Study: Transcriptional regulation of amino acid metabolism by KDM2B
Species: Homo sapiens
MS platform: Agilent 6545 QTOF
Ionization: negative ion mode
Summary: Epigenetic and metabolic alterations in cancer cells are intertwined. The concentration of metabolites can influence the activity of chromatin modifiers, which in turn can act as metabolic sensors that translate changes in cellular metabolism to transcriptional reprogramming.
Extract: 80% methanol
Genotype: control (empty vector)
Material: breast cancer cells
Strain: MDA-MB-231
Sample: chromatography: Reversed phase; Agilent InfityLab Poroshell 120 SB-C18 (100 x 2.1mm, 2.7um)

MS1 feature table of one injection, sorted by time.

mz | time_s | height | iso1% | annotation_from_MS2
232.944 | 66 | 8.3e6 | - |
284.916 | 66 | 7.2e6 | - |
142.974 | 66 | 3.5e6 | - |
290.904 | 66 | 1.8e6 | - |
198.917 | 66 | 1.6e6 | - |
238.931 | 66 | 1.3e6 | - |
98.972 | 66 | 8.2e5 | - |
246.895 | 66 | 6.6e5 | - |
222.915 | 67 | 5.2e6 | - |
234.868 | 67 | 2.2e6 | - |
236.866 | 67 | 1.4e6 | - |
132.945 | 67 | 1.3e6 | - |
170.943 | 67 | 8.7e5 | - |
304.854 | 67 | 5.8e5 | - |
362.813 | 67 | 5.6e5 | - |
340.830 | 68 | 9.3e5 | - |
630.578 | 70 | 4.4e5 | - |
92.927 | 71 | 1.1e8 | - |
94.923 | 71 | 7.3e7 | - |
150.886 | 71 | 1.4e7 | - |
102.955 | 71 | 1.3e7 | - |
152.882 | 71 | 1.3e7 | - |
210.842 | 71 | 1.0e7 | - |
208.844 | 71 | 7.3e6 | - |
278.830 | 71 | 7.2e6 | - |
276.832 | 71 | 5.3e6 | - |
104.952 | 71 | 4.8e6 | - |
218.873 | 71 | 4.4e6 | - |
220.871 | 71 | 4.3e6 | - |
336.788 | 71 | 3.9e6 | - |
280.827 | 71 | 3.4e6 | - |
334.792 | 71 | 2.5e6 | - |
160.914 | 71 | 2.5e6 | - |
338.786 | 71 | 2.4e6 | - |
394.747 | 71 | 2.3e6 | - |
452.706 | 71 | 2.2e6 | - |
108.900 | 71 | 2.2e6 | - |
284.775 | 71 | 2.1e6 | - |
162.911 | 71 | 1.9e6 | - |
454.703 | 71 | 1.8e6 | - |
558.595 | 71 | 1.8e6 | - |
396.744 | 71 | 1.7e6 | - |
286.772 | 71 | 1.6e6 | - |
410.741 | 71 | 1.4e6 | - |
110.898 | 71 | 1.4e6 | - |
512.662 | 71 | 1.4e6 | - |
282.778 | 71 | 1.3e6 | - |
510.665 | 71 | 1.3e6 | - |
392.751 | 71 | 1.3e6 | - |
570.621 | 71 | 1.2e6 | - |
346.817 | 71 | 1.2e6 | - |
528.656 | 71 | 1.1e6 | 18 |
468.701 | 71 | 1.1e6 | - |
456.700 | 71 | 1.0e6 | - |
342.734 | 71 | 1.0e6 | - |
568.624 | 71 | 1.0e6 | - |
470.698 | 71 | 9.8e5 | - |
226.816 | 71 | 9.5e5 | - |
344.730 | 71 | 9.4e5 | - |
400.692 | 71 | 9.3e5 | - |
402.689 | 71 | 9.2e5 | - |
586.616 | 71 | 9.0e5 | - |
518.607 | 71 | 8.6e5 | - |
224.819 | 71 | 8.5e5 | - |
578.563 | 71 | 8.3e5 | - |
412.739 | 71 | 8.3e5 | - |
460.648 | 71 | 8.1e5 | - |
408.745 | 71 | 8.1e5 | - |
794.425 | 71 | 7.8e5 | - |
792.427 | 71 | 7.4e5 | - |
230.899 | 71 | 7.4e5 | - |
572.619 | 71 | 7.0e5 | - |
458.651 | 71 | 6.9e5 | - |
520.604 | 71 | 6.7e5 | - |
628.580 | 71 | 6.7e5 | - |
574.568 | 71 | 6.7e5 | - |
796.420 | 71 | 6.6e5 | - |
348.814 | 71 | 6.6e5 | - |
516.611 | 71 | 6.2e5 | - |
486.666 | 71 | 6.0e5 | - |
485.667 | 71 | 5.9e5 | - |
464.732 | 71 | 5.5e5 | - |
676.508 | 71 | 5.4e5 | - |
523.631 | 71 | 5.3e5 | - |
642.577 | 71 | 5.3e5 | 27 |
168.856 | 71 | 5.0e5 | - |
588.612 | 71 | 5.0e5 | - |
354.780 | 71 | 4.9e5 | - |
616.553 | 71 | 4.9e5 | - |
626.583 | 71 | 4.6e5 | - |
484.670 | 71 | 4.6e5 | - |
552.612 | 71 | 4.5e5 | - |
166.859 | 71 | 4.4e5 | - |
810.398 | 71 | 4.3e5 | - |
573.604 | 71 | 4.2e5 | - |
494.652 | 71 | 4.0e5 | - |
646.571 | 71 | 4.0e5 | - |
636.521 | 71 | 4.0e5 | - |
662.546 | 71 | 3.9e5 | - |
680.503 | 71 | 3.7e5 | - |
268.801 | 71 | 1.8e7 | - |
270.798 | 71 | 1.2e7 | - |
266.804 | 71 | 1.1e7 | - |
326.760 | 71 | 6.2e6 | - |
328.757 | 71 | 4.9e6 | - |
384.718 | 71 | 3.9e6 | - |
386.715 | 71 | 3.8e6 | - |
324.762 | 71 | 3.1e6 | - |
444.674 | 71 | 3.0e6 | - |
502.634 | 71 | 2.9e6 | 11 |
560.592 | 71 | 2.8e6 | 11 |
442.677 | 71 | 2.8e6 | - |
500.636 | 71 | 2.2e6 | - |
446.671 | 71 | 2.0e6 | - |
382.722 | 71 | 1.8e6 | - |
564.586 | 71 | 1.4e6 | - |
618.551 | 71 | 1.3e6 | 29 |
440.679 | 71 | 1.0e6 | - |
448.716 | 71 | 9.9e5 | - |
576.565 | 71 | 9.8e5 | - |
352.784 | 71 | 9.5e5 | - |
292.827 | 71 | 9.3e5 | - |
526.659 | 71 | 9.1e5 | - |
397.731 | 71 | 8.0e5 | - |
398.729 | 71 | 8.0e5 | - |
498.639 | 71 | 7.8e5 | - |
644.576 | 71 | 7.1e5 | - |
508.670 | 71 | 6.9e5 | - |
350.786 | 71 | 6.9e5 | - |
399.727 | 71 | 6.8e5 | - |
543.626 | 71 | 6.5e5 | - |
678.506 | 71 | 6.4e5 | - |
584.619 | 71 | 6.3e5 | - |
515.646 | 71 | 6.1e5 | - |
545.622 | 71 | 6.0e5 | 42 |
556.597 | 71 | 5.6e5 | - |
544.626 | 71 | 5.6e5 | - |
798.417 | 71 | 4.9e5 | - |
457.686 | 71 | 4.7e5 | - |
622.592 | 71 | 4.6e5 | - |
580.559 | 71 | 4.5e5 | - |
466.705 | 71 | 4.4e5 | - |
514.644 | 71 | 4.3e5 | - |
589.572 | 71 | 4.2e5 | - |
674.511 | 71 | 4.1e5 | - |
808.400 | 71 | 3.8e5 | - |
624.586 | 71 | 3.8e5 | - |
455.690 | 71 | 3.8e5 | - |
551.612 | 71 | 3.8e5 | - |
388.759 | 72 | 3.1e6 | - |
390.757 | 72 | 2.2e6 | - |
506.674 | 72 | 1.1e6 | - |
401.859 | 72 | 8.5e5 | - |
459.819 | 72 | 6.8e5 | - |
399.863 | 72 | 6.4e5 | - |
320.934 | 72 | 5.0e5 | - |
436.852 | 72 | 4.2e5 | - |
393.908 | 72 | 4.1e5 | - |
457.822 | 72 | 4.1e5 | - |
517.777 | 72 | 4.0e5 | - |
145.061 | 73 | 8.8e6 | - |
272.843 | 73 | 6.5e6 | - |
330.802 | 73 | 3.9e6 | - |
283.945 | 73 | 2.0e6 | - |
168.042 | 73 | 1.2e6 | - |
260.979 | 73 | 1.2e6 | - |
285.942 | 73 | 1.2e6 | - |
203.020 | 73 | 9.9e5 | - |
181.965 | 73 | 9.8e5 | - |
181.038 | 73 | 9.1e5 | - |
343.900 | 73 | 7.2e5 | - |
341.903 | 73 | 6.2e5 | - |
321.918 | 73 | 5.7e5 | - |
262.976 | 73 | 5.6e5 | - |
319.922 | 73 | 5.5e5 | - |
463.860 | 73 | 4.8e5 | - |
521.818 | 73 | 4.5e5 | - |
318.938 | 73 | 4.4e5 | - |
333.953 | 73 | 3.9e5 | - |
215.032 | 73 | 8.3e7 | 6 |
146.045 | 73 | 6.2e7 | 5 |
154.927 | 73 | 3.0e7 | - |
212.886 | 73 | 1.0e7 | - |
156.924 | 73 | 1.0e7 | - |
204.004 | 73 | 8.9e6 | 6 |
225.986 | 73 | 4.2e6 | 6 |
124.006 | 73 | 2.8e6 | - |
128.034 | 73 | 2.4e6 | - |
102.055 | 73 | 2.2e6 | - |
334.843 | 73 | 2.1e6 | - |
80.973 | 73 | 1.8e6 | - |
248.863 | 73 | 1.8e6 | - |
261.963 | 73 | 1.7e6 | - |
250.861 | 73 | 1.7e6 | - |
132.029 | 73 | 1.3e6 | - |
345.945 | 73 | 1.2e6 | - |
450.759 | 73 | 1.1e6 | - |
381.922 | 73 | 1.1e6 | - |
403.903 | 73 | 1.0e6 | - |
263.960 | 73 | 9.8e5 | - |
118.050 | 73 | 7.8e5 | - |
292.072 | 73 | 7.7e5 | - |
220.032 | 73 | 7.6e5 | - |
367.105 | 73 | 6.7e5 | - |
280.036 | 73 | 6.5e5 | - |
405.901 | 73 | 6.3e5 | - |
245.043 | 73 | 5.5e5 | - |
219.045 | 73 | 5.1e5 | - |
187.037 | 73 | 4.7e5 | - |
461.862 | 73 | 4.5e5 | - |
265.021 | 73 | 4.0e5 | - |
243.038 | 73 | 4.0e5 | - |
138.913 | 73 | 3.8e5 | - |
96.968 | 74 | 7.7e7 | 0 |
132.945 | 74 | 1.6e7 | - |
216.928 | 74 | 9.3e6 | - |
135.029 | 74 | 7.5e6 | 5 | C4H7O5-
266.005 | 74 | 6.7e6 | 6 |
274.887 | 74 | 6.2e6 | - |
244.022 | 74 | 4.0e6 | - |
332.846 | 74 | 3.3e6 | - |
126.904 | 74 | 3.3e6 | - |
394.846 | 74 | 2.2e6 | - |
385.964 | 74 | 2.1e6 | 7 |
276.884 | 74 | 2.0e6 | - |
390.805 | 74 | 1.7e6 | - |
277.033 | 74 | 1.7e6 | - |
392.802 | 74 | 1.7e6 | - |
252.905 | 74 | 1.6e6 | - |
363.982 | 74 | 1.5e6 | - |
142.974 | 74 | 1.5e6 | - |
287.987 | 74 | 1.5e6 | - |
323.963 | 74 | 1.4e6 | - |
452.804 | 74 | 1.1e6 | - |
443.922 | 74 | 1.0e6 | - |
334.992 | 74 | 9.9e5 | - |
136.916 | 74 | 9.8e5 | - |
310.864 | 74 | 9.6e5 | - |
170.901 | 74 | 7.0e5 | - |
198.917 | 74 | 6.9e5 | - |
396.842 | 74 | 6.6e5 | - |
383.919 | 74 | 6.5e5 | - |
326.109 | 74 | 6.5e5 | - |
483.941 | 74 | 5.9e5 | - |
254.902 | 74 | 5.9e5 | - |
312.861 | 74 | 5.6e5 | - |
465.904 | 74 | 5.2e5 | - |
505.923 | 74 | 5.1e5 | - |
512.760 | 74 | 5.1e5 | - |
407.946 | 74 | 4.8e5 | - |
323.079 | 74 | 4.5e5 | - |
315.081 | 74 | 4.5e5 | - |
325.961 | 74 | 4.4e5 | - |
343.091 | 74 | 4.2e5 | - |
307.115 | 74 | 4.2e5 | - |
392.950 | 74 | 4.1e5 | - |
228.860 | 74 | 3.9e5 | - |
194.946 | 75 | 1.1e7 | - |
314.905 | 75 | 3.5e6 | - |
336.887 | 75 | 3.3e6 | - |
176.935 | 75 | 3.0e6 | - |
434.865 | 75 | 1.2e6 | - |
292.923 | 75 | 9.5e5 | - |
456.846 | 75 | 9.0e5 | - |
412.883 | 75 | 8.6e5 | - |
454.801 | 75 | 6.2e5 | - |
514.805 | 75 | 5.5e5 | - |
396.992 | 75 | 4.8e5 | - |
300.049 | 75 | 4.3e5 | - |
576.805 | 75 | 4.2e5 | - |
196.842 | 75 | 4.0e5 | - |
308.099 | 75 | 1.8e6 | 11 | C11H18NO9-
84.950 | 75 | 1.2e6 | - |
184.985 | 75 | 1.1e6 | - |
726.034 | 75 | 6.7e5 | - |
166.974 | 76 | 1.5e6 | - |
748.017 | 76 | 5.2e5 | 25 |
179.055 | 76 | 4.2e5 | - |
88.039 | 76 | 3.9e5 | - |
82.953 | 77 | 3.0e6 | - |
168.990 | 77 | 1.3e6 | - |
130.061 | 77 | 4.3e5 | - |
256.059 | 77 | 6.6e6 | 9 |
304.044 | 77 | 5.6e5 | 8 |
402.012 | 77 | 4.9e5 | - |
197.807 | 78 | 2.9e6 | - |
195.810 | 78 | 2.3e6 | - |
199.804 | 78 | 1.4e6 | - |
160.841 | 78 | 1.2e6 | 3 |
160.061 | 79 | 7.1e5 | - |
213.010 | 79 | 4.5e5 | - |
161.044 | 79 | 3.8e5 | - |
338.988 | 80 | 7.9e5 | - |
606.075 | 81 | 1.1e7 | 19 |
628.057 | 81 | 2.9e6 | 18 |
686.017 | 81 | 1.0e6 | 22 |
743.974 | 81 | 4.0e5 | 28 |
347.075 | 82 | 5.4e5 | 12 |
236.023 | 84 | 4.1e5 | - |
105.018 | 84 | 4.4e6 | 4 |
527.971 | 84 | 3.2e6 | 12 |
483.981 | 84 | 3.0e6 | 11 |
402.995 | 84 | 2.2e6 | 11 |
322.044 | 84 | 1.9e6 | - |
448.004 | 84 | 1.8e6 | 10 |
494.009 | 84 | 1.7e6 | 13 |
565.047 | 84 | 9.8e5 | 18 | Uridine diphosphate glucose, C15H24N2O17P2 [M-H]-
545.982 | 84 | 9.3e5 | - |
159.009 | 84 | 6.9e5 | - |
563.921 | 84 | 4.9e5 | - |
567.964 | 84 | 4.5e5 | - |
426.023 | 85 | 5.5e7 | 11 |
558.064 | 85 | 4.1e6 | 18 | C15H22N5O14P2-
853.053 | 85 | 1.0e6 | 25 |
199.000 | 85 | 1.0e6 | - | C4H8O7P-
523.999 | 85 | 1.0e6 | - |
175.035 | 85 | 8.3e5 | - |
875.034 | 85 | 8.3e5 | 25 |
166.017 | 85 | 6.1e5 | - |
897.014 | 85 | 6.1e5 | - |
547.956 | 85 | 4.6e5 | - |
505.988 | 86 | 1.9e7 | 11 |
176.935 | 86 | 1.8e6 | - |
582.027 | 86 | 1.8e6 | 15 |
463.999 | 86 | 4.1e5 | 15 |
133.013 | 86 | 1.3e8 | 5 | C4H5O5-
442.018 | 86 | 7.8e6 | 11 | Guanosine diphosphate, C10H15N5O11P2 [M-H]-
115.002 | 86 | 6.7e6 | - |
289.017 | 86 | 4.3e6 | 9 | C8H10NaO10-
196.027 | 86 | 3.8e6 | 5 |
275.022 | 86 | 2.4e6 | 8 |
89.023 | 86 | 8.6e5 | - |
742.067 | 86 | 8.1e5 | 27 |
217.016 | 86 | 6.7e5 | - |
267.036 | 86 | 6.3e5 | - |
274.025 | 86 | 6.3e5 | - |
661.994 | 86 | 5.2e5 | 14 |
625.947 | 86 | 4.6e5 | 16 |
598.022 | 86 | 4.6e5 | - |
230.991 | 86 | 4.4e5 | - |
499.975 | 86 | 4.4e5 | - |
323.029 | 87 | 7.5e6 | 11 |
190.972 | 87 | 3.7e6 | - |
192.969 | 87 | 1.3e6 | 3 |
212.954 | 87 | 1.1e6 | - |
252.973 | 87 | 9.7e5 | - |
457.050 | 87 | 9.5e5 | 21 |
201.001 | 87 | 7.2e5 | - |
87.007 | 87 | 7.1e5 | - |
248.931 | 87 | 5.7e5 | - |
479.033 | 87 | 5.6e5 | - |
346.977 | 87 | 4.6e5 | - |
214.951 | 87 | 3.9e5 | - |
380.988 | 88 | 7.0e5 | 14 |
270.913 | 88 | 4.9e5 | - |
146.045 | 89 | 8.5e6 | 6 |
204.004 | 89 | 9.2e5 | - |
112.039 | 89 | 4.9e5 | - |
585.929 | 89 | 4.9e5 | - |
190.017 | 89 | 4.8e5 | - |
102.955 | 90 | 2.0e6 | - |
212.886 | 90 | 4.9e5 | - |
268.800 | 90 | 4.2e5 | - |
152.882 | 91 | 5.8e5 | - |
150.886 | 91 | 5.7e5 | - |
189.033 | 91 | 4.4e5 | - |
215.032 | 91 | 4.3e5 | - |
162.838 | 91 | 3.9e5 | - |
160.841 | 91 | 3.9e5 | - |
145.013 | 92 | 9.2e6 | - |
202.972 | 92 | 1.1e6 | - |
224.954 | 92 | 7.7e5 | - |
166.995 | 92 | 5.7e5 | - |
116.070 | 92 | 4.8e5 | - |
101.023 | 93 | 2.3e6 | 5 |
492.077 | 93 | 4.1e5 | 19 | C15H19N5O12P-
346.056 | 94 | 2.3e7 | 10 |
404.015 | 94 | 3.5e6 | 10 |
414.044 | 94 | 1.5e6 | 12 | C11H14N5NaO9P-
693.119 | 94 | 9.7e5 | 25 | C20H27N10O14P2-
444.033 | 94 | 9.6e5 | 9 |
588.075 | 94 | 7.8e5 | 19 | GDP-L-fucose, C16H25N5O15P2 [M-H]-
461.973 | 94 | 6.4e5 | 10 |
715.100 | 94 | 5.1e5 | 25 | C20H26N10NaO14P2-
466.015 | 94 | 4.6e5 | 13 |
112.984 | 96 | 4.2e7 | 2 |
187.072 | 96 | 1.0e6 | - | C7H11N2O4-
226.978 | 96 | 7.8e5 | - |
134.046 | 96 | 7.6e5 | - |
248.960 | 96 | 4.2e5 | - |
142.995 | 96 | 3.8e5 | - |
362.051 | 96 | 2.7e6 | 10 |
328.058 | 97 | 6.7e6 | 10 |
364.035 | 97 | 1.5e6 | - |
386.017 | 97 | 1.1e6 | - |
653.141 | 97 | 8.6e5 | - |
396.045 | 97 | 6.0e5 | - |
366.031 | 97 | 5.4e5 | - |
635.141 | 98 | 5.9e6 | 24 |
404.054 | 98 | 2.2e6 | - |
